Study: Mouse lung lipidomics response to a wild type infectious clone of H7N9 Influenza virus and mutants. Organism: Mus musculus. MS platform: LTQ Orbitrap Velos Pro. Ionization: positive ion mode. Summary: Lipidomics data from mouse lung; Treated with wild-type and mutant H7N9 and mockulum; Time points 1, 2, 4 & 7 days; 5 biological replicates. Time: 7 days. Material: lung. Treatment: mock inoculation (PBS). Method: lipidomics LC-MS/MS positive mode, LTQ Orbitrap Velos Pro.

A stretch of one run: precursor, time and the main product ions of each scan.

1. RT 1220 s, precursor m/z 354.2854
[103.0254; 100 / 175.0560; 69 / 266.9944; 49 / 309.3069; 5 / 336.2254; 17 / 337.2262; 36]

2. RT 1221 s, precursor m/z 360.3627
[119.0396; 42 / 240.2351; 54 / 241.1269; 2 / 242.2410; 12 / 297.1691; 4 / 315.1363; 8 / 342.2199; 3 / 343.1620; 4 / 360.3576; 100]

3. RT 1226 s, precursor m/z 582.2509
[244.9972; 5 / 321.0284; 14 / 377.0912; 62 / 433.1534; 100]

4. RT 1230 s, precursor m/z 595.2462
[183.9729; 74 / 195.0704; 33 / 349.1514; 23 / 364.3365; 19 / 454.3846; 56 / 490.4683; 19 / 497.5361; 35 / 519.3078; 28 / 531.3111; 18 / 535.3435; 36 / 537.3863; 49 / 549.3605; 21 / 550.3582; 39 / 576.7374; 47 / 577.3802; 91 / 578.3077; 36 / 586.3915; 100 / 587.2521; 20]

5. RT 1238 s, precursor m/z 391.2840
[113.0877; 31 / 148.9634; 93 / 166.9342; 18 / 261.0362; 21 / 279.1056; 100 / 373.3397; 9]

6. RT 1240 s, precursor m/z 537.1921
[147.0203; 22 / 149.0447; 44 / 150.0435; 11 / 167.0550; 8 / 173.0804; 16 / 281.0508; 37 / 282.0513; 42 / 299.0614; 51 / 300.0618; 54 / 321.0282; 78 / 344.9763; 9 / 345.9763; 15 / 360.0288; 10 / 377.0909; 100 / 415.0361; 10 / 416.0363; 33 / 481.1307; 16 / 537.1924; 12]

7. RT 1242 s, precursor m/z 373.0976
[283.2631; 100 / 284.2663; 24 / 285.0094; 4 / 287.0063; 15 / 357.0673; 10]

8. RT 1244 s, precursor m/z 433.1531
[171.1587; 4 / 244.9527; 8 / 289.2177; 4 / 320.9402; 37 / 322.8536; 20 / 370.2612; 3 / 377.0927; 100 / 378.0532; 6 / 388.2722; 4 / 415.2923; 14 / 416.5080; 10]

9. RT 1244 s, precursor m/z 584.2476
[244.9967; 6 / 321.0283; 13 / 377.0910; 61 / 378.0940; 4 / 379.0963; 5 / 433.1531; 100 / 434.1561; 5 / 435.1590; 10]

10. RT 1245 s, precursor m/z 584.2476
[433.1271; 100 / 434.1396; 7 / 435.1478; 11 / 539.1574; 20 / 567.5071; 5]

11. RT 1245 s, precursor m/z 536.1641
[104.1070; 6 / 147.0656; 5 / 149.0448; 62 / 167.0553; 12 / 173.0806; 28 / 184.0731; 14 / 221.0841; 12 / 223.0634; 11 / 225.0426; 7 / 239.0945; 6 / 281.0512; 77 / 299.0617; 100 / 326.9657; 8 / 341.0179; 10 / 344.9762; 29 / 359.0284; 14 / 364.2607; 6 / 415.0366; 33]

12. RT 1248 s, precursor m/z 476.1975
[221.0916; 7 / 295.2166; 4 / 369.1417; 28 / 413.2579; 4 / 415.2860; 3 / 420.3620; 4 / 431.2956; 16 / 443.2740; 9 / 458.5226; 18 / 459.1911; 100]

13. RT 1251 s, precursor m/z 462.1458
[399.1227; 6 / 401.2958; 4 / 417.2314; 4 / 418.2395; 7 / 419.2547; 7 / 443.4464; 3 / 444.4496; 17 / 445.1230; 100 / 445.7917; 4]

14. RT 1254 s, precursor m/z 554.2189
[321.1320; 5 / 371.1626; 6 / 403.4663; 5 / 413.3338; 10 / 445.0321; 6 / 455.4749; 6 / 473.4767; 17 / 491.3219; 49 / 494.3297; 18 / 496.5535; 5 / 509.2828; 61 / 510.2311; 10 / 511.3623; 8 / 518.7904; 8 / 519.4912; 10 / 535.4235; 8 / 536.3421; 49 / 537.3175; 100]

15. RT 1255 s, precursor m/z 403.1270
[123.1432; 12 / 157.0121; 11 / 241.2073; 11 / 283.3126; 37 / 284.3426; 25 / 285.2282; 19 / 323.2687; 17 / 325.2381; 10 / 330.2591; 18 / 341.1536; 100 / 342.1725; 13 / 344.2721; 11 / 357.4428; 9 / 359.1712; 72 / 369.2859; 9 / 385.6566; 12 / 386.3438; 61 / 387.1833; 38]

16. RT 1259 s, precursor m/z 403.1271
[197.0777; 3 / 202.2167; 5 / 267.2666; 6 / 283.2628; 100 / 284.2662; 30 / 342.9918; 4 / 343.1945; 8]

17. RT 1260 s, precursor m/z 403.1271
[151.1730; 4 / 202.2257; 11 / 255.1976; 5 / 267.2708; 5 / 283.2583; 100 / 284.2262; 26 / 315.3653; 4 / 329.1813; 32 / 340.2661; 13 / 343.2049; 24 / 344.0048; 4 / 345.3456; 5 / 357.3529; 6 / 358.2884; 23 / 361.0195; 9 / 384.4403; 12 / 385.2848; 49 / 386.3060; 12]

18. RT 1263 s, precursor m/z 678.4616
[133.0862; 7 / 167.1169; 3 / 184.0730; 100 / 236.9398; 4 / 315.1808; 4 / 460.3602; 4 / 467.1484; 7 / 472.2371; 3]

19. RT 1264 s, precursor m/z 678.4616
[184.0764; 5 / 493.3816; 8 / 537.3896; 4 / 620.4347; 100 / 621.4636; 3 / 633.4762; 7 / 660.3283; 12 / 661.4445; 12]

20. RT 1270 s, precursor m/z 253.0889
[109.1053; 4 / 111.1439; 5 / 123.1378; 4 / 125.1053; 4 / 137.0479; 11 / 139.1696; 4 / 151.0904; 4 / 169.1250; 7 / 175.0698; 4 / 179.1318; 6 / 193.1561; 17 / 194.9939; 23 / 197.1203; 9 / 210.1580; 5 / 210.9919; 50 / 217.1909; 22 / 235.2130; 100 / 236.1957; 5]

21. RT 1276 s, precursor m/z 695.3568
[184.0237; 39 / 328.9695; 30 / 354.2480; 21 / 505.3172; 24 / 510.4663; 66 / 551.4874; 24 / 561.5168; 31 / 597.5780; 40 / 610.4514; 42 / 621.2426; 21 / 635.4688; 20 / 637.4978; 32 / 650.5343; 24 / 658.9673; 28 / 662.2126; 21 / 676.6268; 54 / 677.6240; 100 / 686.3270; 26]

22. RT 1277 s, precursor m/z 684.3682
[149.0445; 25 / 221.0838; 35 / 225.0423; 18 / 239.0929; 14 / 281.0494; 12 / 285.0088; 12 / 299.0615; 16 / 341.0181; 54 / 355.0695; 67 / 359.0276; 88 / 400.9828; 6 / 429.0880; 62 / 525.1586; 7 / 527.1801; 7 / 582.2451; 33 / 583.2476; 100 / 638.3055; 10 / 639.3090; 89]

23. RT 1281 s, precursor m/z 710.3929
[283.2887; 15 / 492.2075; 15 / 525.4253; 79 / 540.3757; 10 / 569.5472; 17 / 612.5354; 11 / 623.4509; 14 / 637.3593; 83 / 638.2651; 16 / 646.3630; 17 / 647.5297; 16 / 648.2295; 11 / 650.4396; 30 / 665.5864; 34 / 669.4702; 11 / 691.8308; 11 / 692.4972; 100 / 693.3680; 38]

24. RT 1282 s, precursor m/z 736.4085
[184.0057; 55 / 185.0036; 11 / 185.9191; 4 / 551.4933; 20 / 595.4069; 7 / 637.3611; 17 / 679.3872; 5 / 691.3956; 3 / 695.2509; 4 / 704.5791; 6 / 718.9393; 100 / 719.6992; 9]

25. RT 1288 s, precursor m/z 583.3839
[147.1167; 7 / 148.1201; 5 / 163.1119; 3 / 219.1741; 100 / 239.0469; 5 / 240.0501; 4 / 337.0236; 19 / 338.0269; 26 / 339.0285; 24 / 393.0865; 13 / 394.0897; 32 / 395.0914; 34 / 470.1206; 11 / 471.1229; 23 / 526.1826; 22 / 527.1853; 92]

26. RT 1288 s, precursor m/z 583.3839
[219.1265; 89 / 526.2576; 25 / 527.2085; 100]

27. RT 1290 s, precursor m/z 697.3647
[573.4542; 4 / 599.4586; 12 / 637.3228; 100 / 638.3086; 11 / 653.3505; 3 / 679.3748; 11 / 680.3168; 7]

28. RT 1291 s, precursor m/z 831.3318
[116.9678; 34 / 173.1180; 4 / 184.0728; 100 / 185.0778; 6 / 190.0401; 5 / 195.0356; 94 / 207.9970; 10 / 383.3441; 5 / 415.3938; 5 / 467.8086; 4 / 491.8021; 5 / 525.1590; 15 / 603.0757; 5 / 637.2972; 6 / 683.4818; 5 / 723.3217; 5 / 733.7260; 5 / 743.4617; 7]

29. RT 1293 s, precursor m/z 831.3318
[183.9713; 5 / 194.9211; 100 / 645.6121; 11 / 646.6747; 13 / 659.4968; 4 / 690.7505; 4 / 732.4578; 3 / 743.5032; 10 / 744.5221; 5 / 770.1198; 3 / 771.4167; 9 / 785.5771; 3 / 786.3849; 4 / 812.5559; 9 / 813.5366; 15]

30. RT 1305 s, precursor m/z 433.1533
[215.0712; 7 / 222.9963; 5 / 244.9852; 5 / 271.1448; 12 / 279.0431; 26 / 320.9268; 35 / 322.8733; 12 / 335.1277; 100 / 377.0769; 77 / 415.3265; 8 / 433.1480; 23]

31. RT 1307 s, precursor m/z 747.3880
[124.9377; 7 / 124.9998; 6 / 142.9471; 4 / 184.0730; 100 / 185.0765; 12 / 463.2185; 24 / 465.2342; 12]

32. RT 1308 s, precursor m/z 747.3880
[183.9832; 66 / 463.3015; 48 / 562.6329; 30 / 600.0643; 19 / 606.6891; 91 / 607.4736; 15 / 617.5377; 16 / 629.2516; 18 / 649.6849; 100 / 659.3694; 15 / 662.5665; 33 / 687.7169; 20 / 689.5153; 29 / 704.6306; 15 / 705.7126; 15 / 711.5474; 19 / 729.6034; 93 / 730.5332; 45]

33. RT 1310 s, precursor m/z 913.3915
[585.2833; 15 / 607.4735; 16 / 628.4966; 15 / 631.8178; 15 / 653.6371; 32 / 657.4954; 15 / 669.6244; 15 / 728.7014; 78 / 825.6720; 47 / 826.7113; 41 / 827.8326; 24 / 828.6252; 44 / 845.6212; 19 / 850.3903; 18 / 853.5690; 15 / 854.3929; 23 / 855.6901; 37 / 895.4338; 100]

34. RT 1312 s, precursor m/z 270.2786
[158.1082; 100 / 224.9613; 5 / 234.2819; 5 / 252.1275; 26 / 253.1638; 10]

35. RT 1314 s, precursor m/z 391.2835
[113.0631; 32 / 148.9366; 81 / 166.9533; 24 / 251.0028; 16 / 261.0085; 22 / 279.1182; 100 / 373.2231; 9 / 374.2479; 3 / 391.2892; 3]

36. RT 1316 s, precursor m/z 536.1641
[104.1069; 6 / 147.0653; 4 / 149.0447; 63 / 167.0551; 13 / 173.0806; 7 / 184.0729; 13 / 221.0838; 13 / 223.0630; 11 / 225.0429; 4 / 239.0949; 6 / 281.0509; 82 / 299.0615; 100 / 326.9653; 7 / 341.0177; 10 / 344.9759; 24 / 359.0281; 17 / 415.0360; 48]

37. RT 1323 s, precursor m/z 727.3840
[184.0724; 19 / 186.0296; 4 / 218.7897; 4 / 219.1741; 5 / 313.1206; 7 / 365.1332; 4 / 369.1807; 28 / 394.7397; 5 / 507.4339; 4 / 518.4030; 4 / 557.2045; 21 / 590.5926; 4 / 613.2676; 91 / 669.3299; 100]

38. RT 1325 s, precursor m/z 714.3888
[181.0258; 4 / 283.1090; 5 / 313.1196; 12 / 369.1826; 56 / 557.2057; 33 / 613.2684; 100 / 669.3309; 95]

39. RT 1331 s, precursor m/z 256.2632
[97.0900; 9 / 127.0861; 4 / 128.1515; 13 / 144.1162; 10 / 154.2010; 14 / 179.1813; 4 / 180.1856; 4 / 185.0787; 4 / 186.2038; 10 / 196.1172; 4 / 197.1819; 5 / 212.2299; 5 / 214.2184; 9 / 220.1881; 21 / 221.2697; 4 / 238.2250; 100 / 239.2553; 30 / 240.0769; 7]

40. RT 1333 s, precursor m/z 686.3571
[149.0449; 27 / 184.0729; 100 / 221.0839; 13 / 225.0425; 15 / 227.0379; 5 / 239.0941; 6 / 285.0095; 12 / 287.0084; 6 / 300.0653; 4 / 341.0179; 11 / 342.0147; 8 / 343.0163; 15 / 355.0673; 6 / 357.0667; 6 / 359.0277; 17 / 360.0294; 9 / 361.0256; 23 / 402.9809; 5]

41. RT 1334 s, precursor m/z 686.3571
[184.0533; 11 / 341.0564; 8 / 343.0898; 15 / 355.0670; 14 / 356.1241; 6 / 357.1651; 14 / 429.1722; 36 / 430.1616; 40 / 431.1198; 100 / 432.1541; 11 / 545.4961; 20 / 546.3678; 12 / 623.5356; 7 / 628.3762; 8 / 641.4871; 8 / 654.3291; 8 / 668.4908; 26 / 669.3965; 94]

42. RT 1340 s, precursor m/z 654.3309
[573.5432; 4 / 591.5270; 4 / 598.3528; 8 / 609.3836; 10 / 636.3979; 13 / 637.3398; 100 / 638.2053; 3]

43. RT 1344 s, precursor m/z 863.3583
[116.9679; 36 / 195.0357; 100 / 207.9977; 11 / 613.2675; 3]

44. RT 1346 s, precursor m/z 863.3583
[194.9405; 12 / 669.3445; 100 / 677.6357; 3 / 678.6794; 10 / 775.5046; 3 / 776.6215; 5 / 845.3624; 6]

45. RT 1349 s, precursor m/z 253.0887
[109.1176; 4 / 123.1285; 6 / 137.0835; 7 / 151.1029; 8 / 169.0213; 16 / 175.0323; 9 / 176.8773; 5 / 179.0610; 5 / 189.2267; 10 / 193.0695; 18 / 195.0638; 41 / 197.0772; 19 / 207.2460; 13 / 211.0225; 96 / 211.9443; 5 / 217.1132; 33 / 235.1264; 100 / 236.2258; 5]

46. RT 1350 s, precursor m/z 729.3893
[184.0975; 5 / 392.3549; 9 / 546.8887; 9 / 547.4971; 26 / 588.5133; 6 / 631.5751; 8 / 644.4441; 22 / 652.4021; 8 / 653.3922; 18 / 666.5737; 6 / 669.5710; 10 / 670.4990; 42 / 671.4397; 100 / 673.5579; 5 / 679.5471; 5 / 684.4955; 14 / 711.5386; 42 / 712.4032; 7]

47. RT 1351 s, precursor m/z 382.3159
[103.0495; 100 / 175.1035; 51 / 319.1402; 7 / 322.2752; 5 / 324.2896; 5 / 336.3537; 6 / 337.3241; 32 / 338.2299; 4 / 346.3044; 3 / 347.3483; 4 / 364.2941; 44 / 365.3297; 14]

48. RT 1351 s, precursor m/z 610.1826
[149.0447; 16 / 167.0553; 4 / 184.0730; 55 / 185.0770; 9 / 193.1217; 4 / 221.0839; 28 / 239.0948; 12 / 266.9987; 6 / 281.0512; 14 / 285.0094; 29 / 299.0615; 19 / 341.3052; 3 / 344.9763; 4 / 355.0694; 100 / 400.9841; 11 / 415.0363; 11 / 418.9952; 6]

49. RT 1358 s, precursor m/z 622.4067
[184.0106; 100 / 481.3784; 13 / 577.4465; 8 / 578.4612; 20 / 604.4410; 10]

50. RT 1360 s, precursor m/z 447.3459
[99.0869; 10 / 125.0137; 7 / 141.0926; 60 / 149.0481; 5 / 162.9532; 13 / 267.2408; 8 / 289.0587; 89 / 307.1970; 24 / 311.3020; 17 / 323.3563; 7 / 343.0434; 5 / 387.2960; 8 / 391.3123; 6 / 405.3522; 5 / 429.3166; 27 / 430.3881; 12 / 431.1316; 100 / 447.3498; 56]

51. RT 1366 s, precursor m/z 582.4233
[283.9645; 4 / 371.0737; 15 / 433.2069; 4 / 439.3254; 7 / 440.3761; 6 / 441.3977; 37 / 501.4727; 5 / 519.4269; 21 / 522.4236; 3 / 524.3757; 96 / 525.2693; 16 / 526.2292; 100 / 527.2917; 10 / 537.4294; 26 / 552.5447; 5 / 564.4025; 45 / 565.4539; 8 / 573.6689; 4]

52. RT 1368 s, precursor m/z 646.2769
[184.0847; 9 / 225.9284; 46 / 288.9927; 6 / 305.9041; 16 / 346.0643; 6 / 505.4143; 32 / 506.4762; 53 / 507.4316; 9 / 583.4242; 5 / 586.3464; 11 / 587.3528; 10 / 588.4571; 6 / 601.4333; 7 / 602.5391; 100 / 603.5015; 7 / 627.6169; 6 / 628.3818; 63 / 629.2812; 21]

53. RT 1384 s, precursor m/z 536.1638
[104.1069; 4 / 147.0655; 6 / 149.0447; 77 / 167.0551; 13 / 184.0729; 7 / 221.0838; 14 / 223.0630; 8 / 225.0426; 9 / 239.0944; 7 / 281.0508; 83 / 299.0615; 100 / 326.9652; 11 / 341.0175; 9 / 344.9758; 38 / 359.0277; 14 / 415.0359; 17]

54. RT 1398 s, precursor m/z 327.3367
[98.9842; 100 / 174.9919; 12 / 233.0359; 7 / 251.0478; 6]

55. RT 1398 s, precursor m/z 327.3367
[174.9577; 9 / 250.9945; 100 / 251.8672; 4 / 253.2076; 7 / 282.2092; 5 / 285.2021; 4 / 295.3540; 4 / 309.1844; 12 / 310.2016; 5]

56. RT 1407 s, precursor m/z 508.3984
[307.1106; 24 / 367.2845; 9 / 445.2436; 100 / 463.2345; 33 / 490.3312; 13]

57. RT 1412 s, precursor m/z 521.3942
[281.0484; 17 / 281.9795; 20 / 283.1184; 40 / 391.2337; 7 / 440.2560; 7 / 445.3342; 8 / 447.3337; 8 / 458.3514; 7 / 461.2071; 28 / 463.3683; 13 / 475.7987; 14 / 476.4134; 34 / 477.2681; 9 / 485.5306; 10 / 503.2793; 100 / 504.3243; 70 / 505.0869; 90 / 512.4577; 7]

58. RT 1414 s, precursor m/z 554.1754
[327.2906; 4 / 371.0896; 55 / 435.2943; 5 / 449.1958; 5 / 463.7552; 4 / 473.4671; 7 / 491.3745; 33 / 494.3726; 5 / 496.4036; 7 / 508.4878; 6 / 509.4526; 51 / 518.5814; 4 / 519.2664; 10 / 535.5425; 14 / 536.4968; 35 / 537.4990; 100 / 538.3615; 5 / 545.4689; 4]

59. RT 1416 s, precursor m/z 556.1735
[195.1025; 7 / 201.0623; 11 / 371.0407; 20 / 373.1586; 34 / 381.2914; 16 / 433.5253; 9 / 483.3784; 13 / 493.3613; 45 / 496.4628; 7 / 509.4984; 7 / 510.6192; 10 / 511.4955; 32 / 518.3902; 7 / 521.2630; 13 / 537.4019; 18 / 538.3898; 100 / 539.4867; 60 / 547.6547; 10]

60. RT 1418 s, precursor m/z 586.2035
[225.0002; 4 / 357.1141; 4 / 359.0144; 5 / 371.0831; 9 / 372.0893; 18 / 373.0916; 87 / 374.0753; 54 / 375.0636; 100 / 523.1375; 27 / 540.9541; 4]

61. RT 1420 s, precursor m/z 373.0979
[149.0447; 3 / 266.9991; 5 / 268.9956; 21 / 270.9749; 5 / 283.0481; 6 / 283.2622; 5 / 285.0091; 25 / 286.0090; 19 / 287.0063; 100 / 301.0585; 6 / 357.0673; 73]

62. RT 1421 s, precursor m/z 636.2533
[184.0443; 29 / 309.3013; 9 / 353.3394; 18 / 354.7298; 11 / 371.0468; 100 / 495.3457; 12 / 519.2030; 16 / 524.3652; 24 / 573.4833; 11 / 576.3577; 7 / 579.2748; 12 / 580.3125; 7 / 591.3600; 24 / 592.4133; 6 / 601.4530; 8 / 617.5684; 18 / 618.4749; 41 / 619.4467; 10]

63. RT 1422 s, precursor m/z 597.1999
[341.2341; 35 / 367.3907; 42 / 372.3096; 33 / 374.9933; 27 / 456.4322; 29 / 463.8062; 17 / 465.3395; 17 / 533.4199; 26 / 534.4630; 58 / 537.4093; 23 / 539.2150; 69 / 540.3373; 17 / 541.3447; 67 / 551.4100; 23 / 552.4142; 49 / 561.3569; 16 / 579.3857; 100 / 580.6118; 47]

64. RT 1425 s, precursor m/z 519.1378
[95.0857; 4 / 104.1076; 5 / 147.0657; 7 / 149.0446; 70 / 167.0547; 16 / 179.1073; 4 / 221.0835; 13 / 223.0626; 11 / 239.0941; 6 / 281.0507; 76 / 299.0613; 100 / 326.9645; 12 / 341.0186; 8 / 344.9765; 33 / 359.0279; 16 / 370.2466; 4 / 415.0348; 15 / 459.2458; 9]

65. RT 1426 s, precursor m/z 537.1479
[104.1068; 13 / 149.0448; 76 / 150.0438; 13 / 151.0415; 15 / 167.0549; 21 / 184.0730; 55 / 281.0508; 52 / 282.0509; 11 / 283.0476; 44 / 283.2624; 100 / 299.0612; 57 / 300.0623; 21 / 301.0586; 72 / 343.0165; 11 / 344.9753; 11 / 346.9734; 38 / 417.0311; 18 / 419.8513; 23]

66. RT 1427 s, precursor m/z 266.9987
[250.9674; 2 / 266.9988; 100]

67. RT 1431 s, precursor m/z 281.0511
[165.1177; 7 / 175.1980; 3 / 179.1441; 5 / 189.2379; 3 / 193.1392; 5 / 197.1395; 6 / 205.0795; 5 / 207.1419; 6 / 220.9972; 44 / 221.7577; 4 / 223.2257; 10 / 235.2525; 10 / 236.0694; 6 / 239.2207; 8 / 245.1295; 17 / 246.1285; 4 / 263.1251; 100 / 264.1780; 16]

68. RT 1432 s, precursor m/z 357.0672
[114.9919; 4 / 227.1695; 3 / 245.1461; 7 / 247.1589; 18 / 265.1818; 100 / 266.9454; 20 / 267.9541; 18 / 268.9065; 84 / 283.1852; 64 / 287.0569; 3 / 339.2581; 72 / 340.1860; 4 / 341.0656; 5]

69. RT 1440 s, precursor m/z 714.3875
[181.0255; 35 / 184.0731; 20 / 189.0309; 6 / 227.0462; 7 / 245.0932; 10 / 257.0575; 3 / 283.1087; 18 / 313.1192; 55 / 353.1874; 4 / 369.1822; 100 / 501.1443; 6 / 557.2051; 50 / 613.2667; 50 / 669.3296; 12]

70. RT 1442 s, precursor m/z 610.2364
[149.0446; 19 / 167.0553; 3 / 184.0728; 5 / 221.0838; 27 / 239.0946; 12 / 266.9987; 6 / 281.0509; 15 / 285.0092; 29 / 299.0615; 19 / 344.9762; 5 / 355.0692; 100 / 400.9847; 13 / 415.0365; 9 / 418.9946; 7]

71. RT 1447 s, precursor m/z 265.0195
[121.1264; 8 / 125.1459; 5 / 135.0830; 16 / 139.0481; 6 / 149.0576; 6 / 151.1692; 10 / 153.1181; 7 / 163.1548; 6 / 165.1209; 5 / 167.1269; 9 / 177.1629; 10 / 191.0576; 6 / 205.2010; 7 / 219.1183; 8 / 223.0453; 7 / 229.1542; 11 / 246.2272; 7 / 247.1751; 100]

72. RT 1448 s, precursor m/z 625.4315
[219.1358; 75 / 221.0838; 23 / 295.1285; 25 / 296.2158; 24 / 339.2516; 34 / 341.4090; 17 / 369.2717; 29 / 439.4187; 23 / 440.4072; 68 / 484.5294; 36 / 549.4948; 21 / 551.2769; 16 / 562.5511; 30 / 565.2913; 44 / 567.4332; 51 / 580.6367; 26 / 607.4126; 100 / 608.2522; 79]

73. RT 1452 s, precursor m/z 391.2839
[113.0928; 33 / 148.8994; 81 / 166.9329; 18 / 261.0260; 21 / 279.0620; 100 / 373.2394; 13 / 374.2472; 4]

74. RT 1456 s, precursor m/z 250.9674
[125.0529; 4 / 135.1303; 6 / 137.1530; 4 / 153.0721; 5 / 155.0936; 4 / 169.1895; 5 / 175.0340; 15 / 189.1865; 4 / 191.1881; 12 / 204.0748; 4 / 205.2047; 5 / 207.0424; 3 / 209.2541; 7 / 215.2242; 27 / 223.0588; 20 / 232.2152; 6 / 233.2427; 100 / 233.9808; 7]
